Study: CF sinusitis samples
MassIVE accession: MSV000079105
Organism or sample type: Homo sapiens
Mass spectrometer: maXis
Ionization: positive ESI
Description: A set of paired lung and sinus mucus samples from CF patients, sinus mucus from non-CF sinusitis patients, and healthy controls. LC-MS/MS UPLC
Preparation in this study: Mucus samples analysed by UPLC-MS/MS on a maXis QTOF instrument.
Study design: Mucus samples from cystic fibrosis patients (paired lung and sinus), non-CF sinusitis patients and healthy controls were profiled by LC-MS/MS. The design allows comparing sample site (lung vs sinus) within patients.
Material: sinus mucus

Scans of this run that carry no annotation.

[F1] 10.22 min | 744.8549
124.999|24.9,
129.989|29.0,
151.131|21.7,
158.965|25.3,
164.014|26.2,
200.955|48.4,
226.953|100.0,
265.963|57.5,
276.936|26.7,
294.935|22.6,
310.930|25.3,
336.930|76.5,
351.227|33.5,
401.931|25.3,
406.938|28.5,
492.553|39.8,
526.821|22.6,
532.799|29.4,
554.286|26.7,
605.549|32.6,
613.776|28.1,
685.458|26.2

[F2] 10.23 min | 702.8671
129.988|7.3,
158.969|14.2,
184.073|15.3,
226.953|100.0,
249.117|6.4,
265.965|6.6,
294.943|9.4,
304.260|6.1,
337.263|6.9,
362.824|7.7,
362.925|38.7,
362.966|6.4,
385.191|7.7,
434.903|9.9,
452.908|6.0,
469.374|7.0,
473.964|6.0,
511.823|6.4,
589.264|6.7,
667.243|10.0,
699.431|6.1,
700.507|6.1

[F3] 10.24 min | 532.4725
124.924|7.3,
129.988|6.7,
135.000|8.0,
150.012|7.3,
158.964|7.1,
174.936|7.5,
179.072|6.5,
206.151|7.3,
207.138|9.6,
226.960|5.5,
240.915|7.2,
243.933|7.2,
274.158|6.4,
282.846|7.5,
322.147|8.0,
326.006|7.6,
402.845|7.1,
441.841|6.9,
465.218|6.7,
529.382|8.3,
530.413|9.3,
532.470|100.0

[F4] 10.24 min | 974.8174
226.954|95.7,
265.955|36.4,
270.981|38.6,
431.912|40.0,
449.402|34.3,
452.412|34.3,
550.483|37.9,
566.887|100.0,
569.300|42.1,
618.226|37.1,
634.882|56.4,
667.749|37.1,
669.734|42.1,
670.262|47.9,
670.757|34.3,
728.303|42.8,
817.250|35.0,
823.264|40.0,
824.572|36.4,
845.436|38.6,
847.051|39.3,
874.652|35.0

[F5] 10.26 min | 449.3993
90.975|28.7,
107.969|52.7,
158.968|27.1,
209.073|38.0,
291.154|24.8,
317.212|34.1,
322.869|34.1,
326.711|19.4,
369.240|40.3,
381.241|36.4,
382.333|41.1,
407.344|37.2,
447.280|66.7,
449.395|100.0

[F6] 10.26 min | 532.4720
132.966|6.6,
158.961|9.1,
158.979|8.4,
162.951|5.9,
195.010|9.4,
200.953|8.1,
202.957|8.7,
203.031|6.9,
226.949|7.2,
242.927|8.3,
300.891|6.5,
309.140|6.2,
312.874|6.9,
330.242|6.7,
336.138|5.2,
394.216|7.9,
429.364|8.3,
435.231|5.6,
529.451|9.4,
529.547|5.3,
530.413|8.4,
532.474|100.0

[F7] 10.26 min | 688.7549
106.948|45.9,
129.989|37.6,
150.129|100.0,
176.070|45.1,
200.963|44.4,
208.139|48.1,
265.965|46.6,
309.199|39.1,
432.230|44.4,
482.927|59.4,
488.877|36.8,
504.846|37.6,
525.370|36.1,
554.309|38.4,
619.526|37.6,
667.234|51.1,
667.731|67.7,
668.250|65.4,
669.250|80.5,
669.734|61.7,
672.845|38.4,
685.432|37.6

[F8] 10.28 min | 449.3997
90.975|48.2,
105.073|48.2,
128.953|33.6,
150.982|8.0,
158.966|35.0,
175.951|16.1,
200.949|32.8,
226.951|48.2,
282.880|25.5,
286.358|4.4,
301.095|53.3,
317.162|28.5,
322.876|32.1,
389.241|26.3,
407.327|14.6,
444.820|19.7,
447.300|36.5,
449.400|100.0

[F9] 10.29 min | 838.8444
157.097|18.8,
158.966|25.3,
177.069|17.9,
184.074|32.5,
226.952|54.5,
244.916|21.4,
294.939|32.2,
294.973|19.8,
362.933|100.0,
404.922|24.7,
413.263|23.7,
430.916|98.0,
446.909|18.2,
449.411|17.9,
509.538|20.5,
569.447|23.0,
653.483|18.2,
668.284|17.9,
703.464|59.7,
704.453|25.0,
710.519|22.1,
835.702|19.2

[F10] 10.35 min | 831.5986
150.129|100.0,
151.133|9.5,
152.136|8.8,
158.961|8.5,
184.075|17.3,
216.924|11.1,
226.951|27.4,
227.956|11.1,
294.935|8.8,
420.880|9.0,
430.911|14.4,
475.422|11.6,
490.859|9.0,
498.907|10.1,
526.826|8.5,
573.320|9.0,
628.791|11.9,
680.284|9.1,
688.546|8.5,
722.958|9.0,
789.598|9.1,
828.594|9.0

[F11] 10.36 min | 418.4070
95.085|46.5,
121.088|43.3,
129.988|100.0,
135.120|40.9,
138.088|27.6,
145.960|45.7,
148.936|29.9,
150.124|41.7,
165.051|29.9,
176.149|28.3,
183.008|34.6,
216.915|29.9,
226.954|37.0,
242.161|24.4,
252.271|24.4,
262.243|25.2,
272.227|35.4,
344.329|29.1,
372.367|31.5,
373.185|28.3,
400.404|24.4,
418.405|41.7

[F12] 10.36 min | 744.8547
158.967|11.7,
184.074|100.0,
200.952|32.9,
226.953|25.5,
226.975|14.4,
227.955|11.5,
267.991|11.9,
270.975|19.7,
294.307|12.3,
336.931|36.3,
401.939|15.0,
402.941|12.5,
404.929|17.3,
405.924|21.6,
421.262|10.9,
428.259|11.1,
472.902|15.8,
510.109|12.3,
544.801|15.8,
553.461|11.9,
605.555|37.0,
742.601|13.8

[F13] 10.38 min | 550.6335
134.998|15.1,
150.130|14.4,
158.969|31.2,
162.943|22.0,
180.946|17.4,
251.115|20.0,
265.965|17.1,
289.184|16.4,
332.118|16.1,
368.917|25.2,
404.803|16.7,
412.145|19.3,
417.028|15.7,
481.297|16.7,
485.138|16.7,
509.125|16.7,
533.548|19.3,
547.354|15.7,
547.880|22.0,
548.398|17.7,
548.593|15.1,
550.638|100.0

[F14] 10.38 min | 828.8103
129.988|25.7,
135.007|25.2,
150.127|72.1,
158.964|25.7,
184.080|27.9,
216.923|34.1,
226.952|100.0,
266.943|23.4,
281.937|26.1,
294.935|26.1,
311.963|23.4,
336.926|38.1,
352.911|27.0,
420.891|57.1,
421.904|29.2,
437.193|24.8,
466.403|24.8,
558.920|24.3,
617.306|28.8,
620.272|27.4,
804.595|27.9,
826.569|30.5

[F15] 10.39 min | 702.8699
119.088|5.7,
128.951|5.6,
158.965|14.9,
164.145|5.3,
172.086|5.2,
184.073|20.8,
197.083|5.1,
226.953|100.0,
227.955|5.6,
228.962|6.7,
258.905|5.0,
261.251|5.2,
286.190|5.7,
294.939|10.9,
362.932|33.0,
428.861|5.9,
430.918|8.7,
430.928|10.2,
432.839|5.5,
515.468|5.3,
568.830|5.1,
667.204|5.5

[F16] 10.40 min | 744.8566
106.954|25.3,
184.075|99.6,
185.077|21.8,
200.953|100.0,
209.027|27.6,
226.952|37.3,
244.922|23.1,
265.963|25.3,
270.978|40.0,
336.928|47.6,
362.928|35.1,
404.917|48.4,
430.920|35.1,
472.908|47.1,
533.801|22.2,
577.349|23.6,
590.840|23.6,
614.372|21.8,
621.472|22.7,
637.269|24.9,
717.387|24.9,
742.598|25.8

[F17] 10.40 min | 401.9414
129.989|100.0,
189.056|16.9,
197.976|21.9,
200.958|5.5,
226.971|23.2,
232.049|21.5,
247.092|9.7,
256.056|6.3,
259.113|27.4,
265.964|23.2,
270.192|25.3,
271.115|19.0,
277.125|19.8,
283.266|38.8,
289.160|21.9,
311.306|20.3,
329.147|28.7,
333.214|17.7,
338.338|15.6,
362.923|19.8,
399.143|20.3,
399.274|16.5

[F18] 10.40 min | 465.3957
107.967|67.7,
192.028|72.3,
202.991|52.3,
226.954|100.0,
240.916|76.9,
260.949|21.5,
265.132|83.1,
286.874|56.9,
289.316|95.4,
293.202|58.4,
329.240|75.4,
353.349|53.9,
370.235|27.7,
383.167|93.8,
386.180|60.0,
405.313|69.2,
408.497|46.1,
446.350|63.1,
447.368|69.2,
463.311|89.2

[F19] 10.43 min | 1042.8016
150.132|41.9,
226.952|96.8,
227.953|41.1,
420.886|46.0,
430.919|100.0,
456.111|45.2,
461.328|37.1,
495.105|37.1,
498.895|55.7,
566.898|60.5,
632.850|67.7,
634.879|75.0,
638.847|46.8,
669.797|41.1,
702.207|41.9,
702.719|48.4,
702.871|47.6,
728.824|46.8,
809.565|40.3,
836.697|44.4,
917.706|41.9,
930.666|41.9

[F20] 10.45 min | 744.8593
158.965|28.5,
184.071|64.7,
200.954|69.6,
201.961|22.7,
226.953|30.4,
265.963|59.9,
270.982|61.8,
335.700|24.2,
336.927|100.0,
339.100|27.1,
341.324|25.1,
362.934|22.2,
420.853|23.7,
469.949|25.6,
472.916|22.7,
498.822|24.2,
626.837|26.6,
673.490|30.0,
684.797|23.2,
701.580|30.0,
703.473|24.6,
742.583|26.6

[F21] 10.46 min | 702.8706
137.106|7.1,
147.003|6.3,
158.965|12.6,
159.969|8.3,
182.121|6.3,
184.072|15.6,
218.919|7.9,
226.953|100.0,
227.959|7.0,
294.940|8.8,
295.938|10.8,
301.206|6.5,
309.003|6.8,
362.930|53.0,
366.907|8.0,
424.380|7.6,
430.910|6.6,
498.925|10.3,
499.921|6.8,
596.776|11.4,
600.579|7.2,
699.531|7.4

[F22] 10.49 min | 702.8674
158.966|10.4,
184.073|18.2,
200.958|5.2,
226.952|100.0,
227.955|17.8,
228.954|8.6,
244.963|4.8,
252.243|6.2,
261.100|5.0,
265.962|4.8,
293.161|5.9,
294.939|8.3,
337.287|4.6,
362.928|14.0,
363.936|4.8,
368.900|5.5,
430.906|6.5,
430.982|5.4,
453.887|4.9,
541.466|4.7,
603.548|5.0,
669.638|4.7

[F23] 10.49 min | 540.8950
129.993|23.6,
135.002|14.9,
149.054|20.4,
159.964|16.0,
200.955|100.0,
211.032|14.4,
227.958|16.2,
265.969|13.4,
269.999|15.7,
270.976|22.8,
301.316|17.8,
302.063|13.6,
336.931|34.3,
337.946|16.8,
404.937|14.1,
446.901|13.4,
509.296|16.5,
537.590|28.0,
538.400|17.3,
538.535|18.8,
538.593|21.5,
539.356|13.9

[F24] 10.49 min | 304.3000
91.053|42.4,
92.055|32.2,
212.238|100.0,
213.241|39.0,
246.226|49.1,
272.115|33.1,
273.144|28.8,
286.153|30.5

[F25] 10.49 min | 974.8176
158.964|52.1,
226.955|74.4,
266.284|55.6,
430.916|100.0,
430.982|46.1,
431.928|42.7,
461.247|51.3,
498.898|45.3,
499.897|45.3,
502.867|54.7,
566.904|60.7,
620.569|44.4,
627.584|47.0,
634.883|82.9,
635.908|50.4,
637.927|44.4,
703.890|43.6,
768.603|49.6,
770.868|52.1,
828.262|58.1,
841.251|53.9,
952.688|43.6

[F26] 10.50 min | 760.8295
150.139|31.9,
158.965|40.4,
184.076|66.7,
197.981|25.3,
200.952|62.9,
216.922|25.3,
223.132|31.9,
226.950|100.0,
228.952|28.2,
265.964|58.2,
270.974|41.8,
291.116|24.9,
352.895|24.4,
354.898|24.9,
392.317|25.8,
405.846|24.4,
420.895|45.5,
430.914|31.4,
433.253|25.3,
474.896|24.4,
648.593|25.3,
758.548|27.2

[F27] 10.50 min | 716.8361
135.005|33.4,
184.075|21.5,
226.955|100.0,
239.963|20.7,
241.057|17.8,
242.921|22.2,
244.975|22.5,
312.888|20.7,
330.892|20.0,
376.897|23.3,
378.906|18.9,
378.944|20.0,
443.923|21.5,
446.913|17.8,
448.943|23.6,
534.809|22.5,
534.848|20.0,
551.777|25.5,
558.821|20.7,
648.570|29.4,
713.602|18.9,
714.325|21.5

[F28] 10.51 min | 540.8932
135.005|13.1,
137.064|16.3,
158.966|16.8,
172.076|11.0,
179.069|14.7,
200.953|100.0,
209.079|13.6,
226.954|12.6,
253.106|12.0,
258.242|14.3,
265.961|15.4,
268.314|13.3,
268.948|14.9,
270.981|25.3,
281.015|18.6,
336.926|27.1,
406.127|12.9,
426.864|15.4,
446.875|13.3,
475.135|19.5,
537.615|11.3,
538.588|16.1

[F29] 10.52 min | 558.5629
135.006|46.9,
158.965|100.0,
162.047|55.8,
162.935|45.1,
175.952|49.6,
200.956|55.8,
216.926|77.9,
218.921|76.1,
226.957|45.1,
227.962|43.4,
230.928|46.0,
240.915|85.8,
270.977|41.6,
285.931|50.4,
288.163|44.2,
295.154|59.3,
308.909|89.4,
358.157|55.8,
400.914|48.7,
495.357|44.2,
527.324|50.4,
558.564|81.4

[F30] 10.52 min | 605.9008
123.044|16.4,
129.990|29.7,
140.961|13.0,
158.967|22.2,
197.981|13.3,
200.953|100.0,
226.952|25.4,
263.091|17.0,
265.966|46.4,
266.969|11.8,
268.944|17.9,
284.297|16.4,
298.917|11.8,
331.013|13.3,
336.930|35.4,
437.197|14.4,
499.360|12.7,
534.475|12.4,
541.494|12.1,
556.833|15.3,
602.478|12.4,
603.485|14.1
